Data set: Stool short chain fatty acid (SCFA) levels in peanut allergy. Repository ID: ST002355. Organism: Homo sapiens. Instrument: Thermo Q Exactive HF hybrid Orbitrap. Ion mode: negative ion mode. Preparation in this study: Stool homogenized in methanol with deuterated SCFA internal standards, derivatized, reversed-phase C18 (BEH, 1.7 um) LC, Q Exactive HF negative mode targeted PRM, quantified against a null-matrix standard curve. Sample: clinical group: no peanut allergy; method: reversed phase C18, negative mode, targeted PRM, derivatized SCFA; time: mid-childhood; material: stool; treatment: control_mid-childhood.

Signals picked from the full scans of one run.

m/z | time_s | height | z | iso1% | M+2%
256.9373 | 293 | 4.6e3 | - | - | -
168.9056 | 294 | 6.8e3 | - | - | -
230.9001 | 294 | 6.9e3 | - | - | -
352.9199 | 294 | 6.3e3 | - | - | -
225.0620 | 294 | 5.4e3 | - | - | -
411.8819 | 294 | 5.4e3 | - | - | -
211.9080 | 294 | 5.3e3 | - | - | -
333.8957 | 294 | 9.9e3 | - | - | -
301.8784 | 294 | 7.2e3 | - | - | -
186.9336 | 294 | 7.0e3 | - | - | -
423.8438 | 294 | 6.8e3 | - | - | -
192.9324 | 294 | 6.5e3 | - | - | -
281.8552 | 294 | 6.1e3 | - | - | -
154.9458 | 294 | 5.7e3 | - | - | -
305.8611 | 294 | 5.6e3 | - | - | -
391.8887 | 294 | 5.4e3 | - | - | -
284.9549 | 294 | 5.2e3 | - | - | -
401.8835 | 294 | 5.1e3 | - | - | -
213.8730 | 294 | 4.8e3 | - | - | -
174.9979 | 295 | 2.3e4 | - | - | -
235.9926 | 295 | 1.5e4 | - | - | -
436.0331 | 295 | 6.9e3 | - | - | -
308.9074 | 295 | 5.9e3 | - | - | -
309.8801 | 295 | 5.6e3 | - | - | -
265.9281 | 295 | 5.3e3 | - | - | -
435.8947 | 295 | 4.9e3 | - | - | -
400.1118 | 295 | 1.5e4 | - | - | -
192.9707 | 295 | 8.4e3 | - | - | -
276.9226 | 295 | 7.9e3 | - | - | -
155.8734 | 295 | 6.7e3 | - | - | -
373.0927 | 296 | 1.4e4 | - | - | -
339.9123 | 296 | 8.9e3 | - | - | -
338.1133 | 296 | 7.0e3 | - | - | -
473.0910 | 296 | 6.4e3 | - | - | -
353.8572 | 296 | 6.2e3 | - | - | -
222.9195 | 296 | 6.1e3 | - | - | -
174.9335 | 296 | 5.7e3 | - | - | -
162.9818 | 296 | 5.6e3 | - | - | -
153.9812 | 296 | 5.4e3 | - | - | -
384.8628 | 296 | 6.4e3 | - | - | -
264.9289 | 296 | 5.9e3 | - | - | -
365.8496 | 296 | 5.1e3 | - | - | -
174.9144 | 296 | 2.5e4 | - | - | -
288.9150 | 296 | 7.1e3 | - | - | -
290.8739 | 296 | 6.8e3 | - | - | -
226.9005 | 296 | 6.1e3 | - | - | -
180.9293 | 297 | 1.2e4 | - | - | -
433.8374 | 297 | 6.7e3 | - | - | -
400.9100 | 297 | 6.3e3 | - | - | -
192.8901 | 297 | 5.2e3 | - | - | -
327.8601 | 297 | 4.8e3 | - | - | -
166.0137 | 297 | 7.0e3 | - | - | -
300.9196 | 297 | 6.3e3 | - | - | -
363.8764 | 297 | 6.2e3 | - | - | -
289.8907 | 297 | 6.0e3 | - | - | -
272.9446 | 297 | 5.8e3 | - | - | -
475.8606 | 297 | 5.6e3 | - | - | -
347.9426 | 297 | 4.9e3 | - | - | -
481.8774 | 297 | 7.5e3 | - | - | -
236.9123 | 297 | 6.4e3 | - | - | -
414.8907 | 297 | 5.9e3 | - | - | -
240.9248 | 297 | 5.1e3 | - | - | -
155.0342 | 297 | 5.1e3 | - | - | -
277.9069 | 297 | 5.1e3 | - | - | -
159.8861 | 297 | 4.6e3 | - | - | -
179.0345 | 297 | 5.4e3 | - | - | -
184.9499 | 297 | 4.9e3 | - | - | -
166.0135 | 298 | 8.6e3 | - | - | -
250.8843 | 298 | 6.4e3 | - | - | -
218.9633 | 298 | 5.2e3 | - | - | -
380.9234 | 298 | 6.1e3 | - | - | -
225.0618 | 298 | 5.8e3 | - | - | -
278.8536 | 298 | 5.3e3 | - | - | -
292.8707 | 298 | 6.6e3 | - | - | -
308.9124 | 298 | 4.9e3 | - | - | -
324.9086 | 298 | 4.8e3 | - | - | -
393.8502 | 299 | 5.7e3 | - | - | -
422.9456 | 299 | 5.4e3 | - | - | -
224.8829 | 299 | 4.7e3 | - | - | -
174.9156 | 299 | 1.3e4 | - | - | -
235.8637 | 299 | 9.8e3 | - | - | -
310.0687 | 299 | 5.3e3 | - | - | -
199.8992 | 299 | 1.5e4 | - | - | -
186.8876 | 299 | 5.1e3 | - | - | -
210.9297 | 299 | 5.0e3 | - | - | -
383.8521 | 299 | 7.8e3 | - | - | -
240.9030 | 299 | 5.7e3 | - | - | -
237.9562 | 299 | 5.5e3 | - | - | -
249.0301 | 299 | 5.2e3 | - | - | -
433.8376 | 300 | 6.1e3 | - | - | -
235.9898 | 300 | 1.7e4 | - | - | -
352.9198 | 300 | 7.0e3 | - | - | -
168.0021 | 300 | 6.9e3 | - | - | -
460.8577 | 300 | 6.5e3 | - | - | -
341.9062 | 300 | 6.4e3 | - | - | -
160.9147 | 300 | 5.3e3 | - | - | -
314.8744 | 300 | 5.1e3 | - | - | -
213.8875 | 300 | 4.9e3 | - | - | -
174.9961 | 300 | 2.4e4 | - | - | -
181.0153 | 300 | 1.2e4 | - | - | -
207.9836 | 300 | 8.4e3 | - | - | -
303.9324 | 300 | 7.0e3 | - | - | -
271.9023 | 300 | 6.7e3 | - | - | -
488.8950 | 300 | 6.0e3 | - | - | -
267.9092 | 300 | 5.9e3 | - | - | -
265.9281 | 300 | 5.5e3 | - | - | -
456.8796 | 300 | 5.2e3 | - | - | -
411.8818 | 300 | 5.2e3 | - | - | -
337.8946 | 300 | 7.2e3 | - | - | -
166.0137 | 300 | 7.1e3 | - | - | -
169.0864 | 300 | 6.4e3 | - | - | -
434.8740 | 300 | 6.2e3 | - | - | -
395.9619 | 300 | 5.6e3 | - | - | -
205.1079 | 300 | 4.9e3 | - | - | -
225.0620 | 300 | 4.8e3 | - | - | -
249.9423 | 300 | 4.7e3 | - | - | -
276.9801 | 301 | 5.8e3 | - | - | -
190.9042 | 301 | 5.5e3 | - | - | -
469.9139 | 301 | 5.1e3 | - | - | -
272.9447 | 301 | 4.7e3 | - | - | -
208.9533 | 301 | 4.6e3 | - | - | -
290.9495 | 301 | 4.6e3 | - | - | -
289.0948 | 301 | 1.9e4 | - | - | -
281.8552 | 301 | 5.8e3 | - | - | -
194.9664 | 301 | 5.2e3 | - | - | -
282.8802 | 301 | 7.8e3 | - | - | -
168.9054 | 301 | 7.6e3 | - | - | -
197.0428 | 301 | 6.2e3 | - | - | -
231.9555 | 301 | 5.5e3 | - | - | -
199.8992 | 301 | 1.3e4 | - | - | -
166.0137 | 301 | 7.9e3 | - | - | -
207.9758 | 301 | 6.0e3 | - | - | -
220.9129 | 301 | 5.4e3 | - | - | -
191.1074 | 302 | 6.7e3 | - | - | -
320.8915 | 302 | 6.0e3 | - | - | -
255.8224 | 302 | 5.8e3 | - | - | -
306.8592 | 302 | 5.8e3 | - | - | -
475.8607 | 302 | 5.6e3 | - | - | -
292.8707 | 302 | 5.2e3 | - | - | -
207.0510 | 302 | 4.9e3 | - | - | -
310.8582 | 302 | 4.8e3 | - | - | -
274.9607 | 302 | 6.2e3 | - | - | -
320.8647 | 302 | 5.9e3 | - | - | -
266.9101 | 302 | 5.6e3 | - | - | -
390.8926 | 302 | 5.4e3 | - | - | -
185.0427 | 302 | 5.3e3 | - | - | -
250.8843 | 302 | 5.2e3 | - | - | -
360.1056 | 302 | 1.1e4 | - | - | -
168.9055 | 302 | 6.6e3 | - | - | -
240.9248 | 302 | 6.0e3 | - | - | -
263.8897 | 302 | 5.7e3 | - | - | -
151.0393 | 302 | 5.6e3 | - | - | -
192.8901 | 302 | 5.0e3 | - | - | -
387.8765 | 302 | 4.6e3 | - | - | -
163.0394 | 303 | 6.0e3 | - | - | -
288.9150 | 303 | 5.2e3 | - | - | -
285.9273 | 303 | 4.6e3 | - | - | -
259.0841 | 303 | 1.8e4 | - | - | -
289.8906 | 303 | 6.6e3 | - | - | -
365.9028 | 303 | 6.0e3 | - | - | -
294.9153 | 303 | 5.7e3 | - | - | -
347.9427 | 303 | 4.7e3 | - | - | -
181.8971 | 303 | 4.6e3 | - | - | -
235.8618 | 303 | 1.7e4 | - | - | -
199.8990 | 303 | 1.4e4 | - | - | -
332.9326 | 303 | 6.6e3 | - | - | -
249.9051 | 303 | 6.3e3 | - | - | -
165.9300 | 303 | 6.3e3 | - | - | -
218.9633 | 303 | 5.3e3 | - | - | -
199.0021 | 303 | 9.2e3 | - | - | -
158.8924 | 303 | 7.3e3 | - | - | -
198.9223 | 303 | 5.3e3 | - | - | -
441.8934 | 303 | 5.2e3 | - | - | -
278.8536 | 303 | 4.9e3 | - | - | -
391.8887 | 303 | 4.7e3 | - | - | -
248.8910 | 304 | 5.3e3 | - | - | -
308.9075 | 304 | 5.2e3 | - | - | -
271.9248 | 304 | 6.3e3 | - | - | -
256.9374 | 304 | 6.0e3 | - | - | -
261.9201 | 304 | 5.5e3 | - | - | -
290.8738 | 304 | 5.3e3 | - | - | -
284.9549 | 304 | 5.3e3 | - | - | -
237.9562 | 304 | 5.1e3 | - | - | -
393.8503 | 304 | 4.9e3 | - | - | -
308.9124 | 304 | 4.7e3 | - | - | -
259.9195 | 304 | 7.8e3 | - | - | -
324.9431 | 304 | 7.7e3 | - | - | -
376.9045 | 304 | 6.4e3 | - | - | -
295.9058 | 304 | 6.3e3 | - | - | -
225.0620 | 304 | 5.7e3 | - | - | -
213.8875 | 304 | 5.2e3 | - | - | -
354.8968 | 305 | 7.9e3 | - | - | -
384.8631 | 305 | 6.8e3 | - | - | -
183.9127 | 305 | 6.2e3 | - | - | -
162.9818 | 305 | 5.4e3 | - | - | -
363.8896 | 305 | 6.4e3 | - | - | -
160.9148 | 305 | 6.2e3 | - | - | -
204.9367 | 305 | 5.4e3 | - | - | -
290.9717 | 305 | 5.2e3 | - | - | -
174.9143 | 306 | 2.5e4 | - | - | -
151.0393 | 306 | 6.6e3 | - | - | -
244.9604 | 306 | 5.6e3 | - | - | -
154.9458 | 306 | 5.2e3 | - | - | -
363.8764 | 306 | 4.8e3 | - | - | -
166.0137 | 306 | 7.8e3 | - | - | -
453.8561 | 306 | 6.4e3 | - | - | -
214.9703 | 306 | 6.1e3 | - | - | -
422.9456 | 306 | 6.0e3 | - | - | -
447.9102 | 306 | 5.2e3 | - | - | -
174.9335 | 306 | 5.2e3 | - | - | -
199.9210 | 306 | 5.1e3 | - | - | -
214.9485 | 307 | 6.0e3 | - | - | -
481.8774 | 307 | 5.7e3 | - | - | -
154.9229 | 307 | 4.7e3 | - | - | -
226.9007 | 307 | 6.0e3 | - | - | -
231.9556 | 307 | 5.3e3 | - | - | -
277.9069 | 307 | 4.7e3 | - | - | -
188.9492 | 307 | 4.7e3 | - | - | -
320.8647 | 307 | 5.6e3 | - | - | -
159.8861 | 307 | 5.3e3 | - | - | -
271.9023 | 307 | 4.9e3 | - | - | -
199.8992 | 308 | 1.2e4 | - | - | -
355.8619 | 308 | 6.0e3 | - | - | -
353.8578 | 308 | 5.2e3 | - | - | -
155.0455 | 308 | 4.6e3 | - | - | -
387.8763 | 308 | 4.6e3 | - | - | -
323.9388 | 308 | 5.9e3 | - | - | -
309.8801 | 308 | 5.0e3 | - | - | -
234.7616 | 308 | 5.0e3 | - | - | -
488.8952 | 308 | 4.8e3 | - | - | -
154.9275 | 308 | 8.2e3 | - | - | -
343.8941 | 308 | 7.6e3 | - | - | -
171.9405 | 308 | 6.8e3 | - | - | -
300.9197 | 308 | 5.3e3 | - | - | -
301.8784 | 308 | 5.0e3 | - | - | -
174.9971 | 309 | 2.2e4 | - | - | -
235.9912 | 309 | 1.4e4 | - | - | -
181.0164 | 309 | 1.1e4 | - | - | -
230.7664 | 309 | 6.3e3 | - | - | -
297.9198 | 309 | 5.7e3 | - | - | -
151.0393 | 309 | 5.4e3 | - | - | -
283.9546 | 309 | 5.1e3 | - | - | -
182.9209 | 309 | 2.3e4 | - | - | -
225.0620 | 309 | 5.4e3 | - | - | -
292.8707 | 309 | 5.6e3 | - | - | -
186.9336 | 309 | 4.6e3 | - | - | -
199.8992 | 309 | 1.4e4 | - | - | -
177.9517 | 309 | 5.8e3 | - | - | -
204.9367 | 309 | 5.5e3 | - | - | -
271.9248 | 310 | 6.2e3 | - | - | -
174.9144 | 310 | 2.5e4 | - | - | -
360.9783 | 310 | 2.4e4 | - | - | -
182.9210 | 310 | 2.3e4 | - | - | -
359.9700 | 310 | 2.3e4 | - | - | -
265.0832 | 310 | 9.1e3 | - | - | -
174.9335 | 310 | 5.6e3 | - | - | -
154.9275 | 310 | 5.3e3 | - | - | -
224.8830 | 310 | 4.9e3 | - | - | -
475.9894 | 310 | 1.5e4 | - | - | -
198.9223 | 310 | 6.7e3 | - | - | -
226.8986 | 310 | 5.7e3 | - | - | -
306.8593 | 310 | 5.0e3 | - | - | -
248.8914 | 310 | 5.0e3 | - | - | -
341.9062 | 310 | 4.7e3 | - | - | -
264.0765 | 311 | 2.0e4 | - | - | -
377.0722 | 311 | 1.8e4 | - | - | -
321.0377 | 311 | 1.6e4 | - | - | -
301.0528 | 311 | 1.2e4 | - | - | -
230.9000 | 311 | 7.0e3 | - | - | -
226.1106 | 311 | 6.8e3 | - | - | -
323.0350 | 311 | 5.8e3 | - | - | -
445.8324 | 311 | 5.5e3 | - | - | -
189.8886 | 311 | 5.0e3 | - | - | -
461.0250 | 311 | 1.7e4 | - | - | -
361.9679 | 311 | 1.4e4 | - | - | -
467.0418 | 311 | 1.4e4 | - | - | -
361.0467 | 311 | 7.3e3 | - | - | -
259.9198 | 311 | 5.8e3 | - | - | -
189.8703 | 311 | 5.6e3 | - | - | -
393.0374 | 311 | 2.3e4 | - | - | -
362.9758 | 311 | 1.8e4 | - | - | -
397.9729 | 311 | 1.0e4 | - | - | -
400.0577 | 311 | 8.6e3 | - | - | -
168.9197 | 311 | 6.9e3 | - | - | -
164.8949 | 311 | 6.5e3 | - | - | -
162.9818 | 311 | 5.8e3 | - | - | -
356.9246 | 311 | 4.9e3 | - | - | -
180.8121 | 311 | 1.1e4 | - | - | -
215.9264 | 311 | 6.3e3 | - | - | -
199.8991 | 312 | 1.3e4 | - | - | -
348.0568 | 312 | 7.3e3 | - | - | -
387.9444 | 312 | 6.9e3 | - | - | -
303.9325 | 312 | 5.6e3 | - | - | -
240.9248 | 312 | 5.4e3 | - | - | -
453.8561 | 312 | 5.0e3 | - | - | -
318.9527 | 312 | 7.4e3 | - | - | -
423.8438 | 312 | 6.5e3 | - | - | -
194.9665 | 312 | 5.9e3 | - | - | -
281.8554 | 312 | 5.5e3 | - | - | -
197.0429 | 312 | 5.1e3 | - | - | -
318.8755 | 312 | 4.7e3 | - | - | -
295.1052 | 312 | 6.8e3 | - | - | -
334.8811 | 312 | 5.7e3 | - | - | -
240.9031 | 312 | 5.9e3 | - | - | -
272.0353 | 312 | 5.4e3 | - | - | -
199.8990 | 313 | 1.3e4 | - | - | -
268.1136 | 313 | 1.0e4 | - | - | -
263.8897 | 313 | 6.9e3 | - | - | -
168.0021 | 313 | 6.3e3 | - | - | -
237.9562 | 313 | 5.4e3 | - | - | -
196.9466 | 313 | 8.8e3 | - | - | -
376.9045 | 313 | 6.7e3 | - | - | -
186.9336 | 313 | 5.7e3 | - | - | -
285.9273 | 313 | 4.7e3 | - | - | -
265.0946 | 313 | 1.5e4 | - | - | -
166.0139 | 313 | 7.3e3 | - | - | -
317.8927 | 313 | 6.6e3 | - | - | -
300.9197 | 313 | 6.6e3 | - | - | -
163.0394 | 313 | 6.1e3 | - | - | -
332.9326 | 313 | 6.0e3 | - | - | -
215.9265 | 313 | 5.9e3 | - | - | -
222.9195 | 313 | 4.9e3 | - | - | -
344.9796 | 314 | 5.7e3 | - | - | -
155.0706 | 314 | 5.7e3 | - | - | -
282.8802 | 314 | 5.3e3 | - | - | -
199.9211 | 314 | 4.6e3 | - | - | -
178.9937 | 314 | 7.1e3 | - | - | -
309.1211 | 314 | 6.3e3 | - | - | -
161.8934 | 314 | 5.2e3 | - | - | -
433.8375 | 314 | 5.2e3 | - | - | -
190.9042 | 314 | 6.5e3 | - | - | -
284.9549 | 314 | 5.8e3 | - | - | -
271.9023 | 314 | 5.6e3 | - | - | -
230.7664 | 314 | 5.6e3 | - | - | -
434.8746 | 314 | 4.9e3 | - | - | -
174.9973 | 314 | 2.2e4 | - | - | -
235.9916 | 314 | 1.4e4 | - | - | -
181.0166 | 314 | 1.2e4 | - | - | -
243.0122 | 314 | 6.7e3 | - | - | -
311.8525 | 314 | 5.5e3 | - | - | -
340.9421 | 314 | 5.1e3 | - | - | -
182.8100 | 315 | 4.9e3 | - | - | -
300.9324 | 315 | 4.7e3 | - | - | -
287.9132 | 315 | 8.2e3 | - | - | -
347.9428 | 315 | 4.9e3 | - | - | -
256.9374 | 315 | 4.7e3 | - | - | -
482.8781 | 315 | 4.6e3 | - | - | -
179.0345 | 315 | 5.9e3 | - | - | -
310.8582 | 315 | 5.5e3 | - | - | -
383.8522 | 315 | 5.2e3 | - | - | -
189.8886 | 316 | 5.9e3 | - | - | -
155.0455 | 316 | 5.6e3 | - | - | -
360.1057 | 316 | 5.3e3 | - | - | -
363.8765 | 316 | 5.3e3 | - | - | -
356.9248 | 316 | 5.0e3 | - | - | -
151.0393 | 316 | 6.2e3 | - | - | -
240.9249 | 316 | 5.9e3 | - | - | -
186.8876 | 316 | 6.0e3 | - | - | -
237.9078 | 316 | 6.0e3 | - | - | -
216.9371 | 316 | 4.9e3 | - | - | -
181.0170 | 317 | 9.6e3 | - | - | -
207.9855 | 317 | 5.8e3 | - | - | -
166.0138 | 317 | 7.8e3 | - | - | -
330.0868 | 317 | 6.2e3 | - | - | -
226.9114 | 317 | 6.1e3 | - | - | -
248.8912 | 317 | 5.2e3 | - | - | -
422.8861 | 317 | 4.6e3 | - | - | -
408.1032 | 317 | 7.7e3 | - | - | -
236.9123 | 317 | 6.3e3 | - | - | -
210.9300 | 317 | 5.1e3 | - | - | -
357.1060 | 318 | 1.7e4 | - | - | -
362.0978 | 318 | 8.1e3 | - | - | -
199.8993 | 318 | 1.6e4 | - | - | -
326.8550 | 318 | 5.3e3 | - | - | -
265.9281 | 318 | 5.1e3 | - | - | -
226.1106 | 318 | 5.0e3 | - | - | -
153.9811 | 318 | 4.8e3 | - | - | -
189.0165 | 318 | 4.8e3 | - | - | -
411.8820 | 319 | 4.8e3 | - | - | -
401.8831 | 319 | 5.9e3 | - | - | -
481.8775 | 319 | 5.8e3 | - | - | -
189.8886 | 319 | 5.6e3 | - | - | -
183.9127 | 319 | 5.5e3 | - | - | -
154.9275 | 319 | 5.2e3 | - | - | -
197.0429 | 319 | 5.1e3 | - | - | -
199.8991 | 319 | 1.1e4 | - | - | -
400.9100 | 319 | 8.1e3 | - | - | -
243.0096 | 319 | 6.6e3 | - | - | -
488.8952 | 319 | 6.1e3 | - | - | -
154.9458 | 319 | 5.9e3 | - | - | -
468.8976 | 319 | 5.1e3 | - | - | -
250.8844 | 319 | 4.9e3 | - | - | -
177.9517 | 320 | 6.5e3 | - | - | -
192.9324 | 320 | 6.5e3 | - | - | -
314.8744 | 320 | 6.2e3 | - | - | -
292.8708 | 320 | 5.8e3 | - | - | -
280.9387 | 320 | 5.1e3 | - | - | -
234.7616 | 320 | 4.9e3 | - | - | -
452.8632 | 320 | 4.8e3 | - | - | -
456.8797 | 320 | 4.8e3 | - | - | -
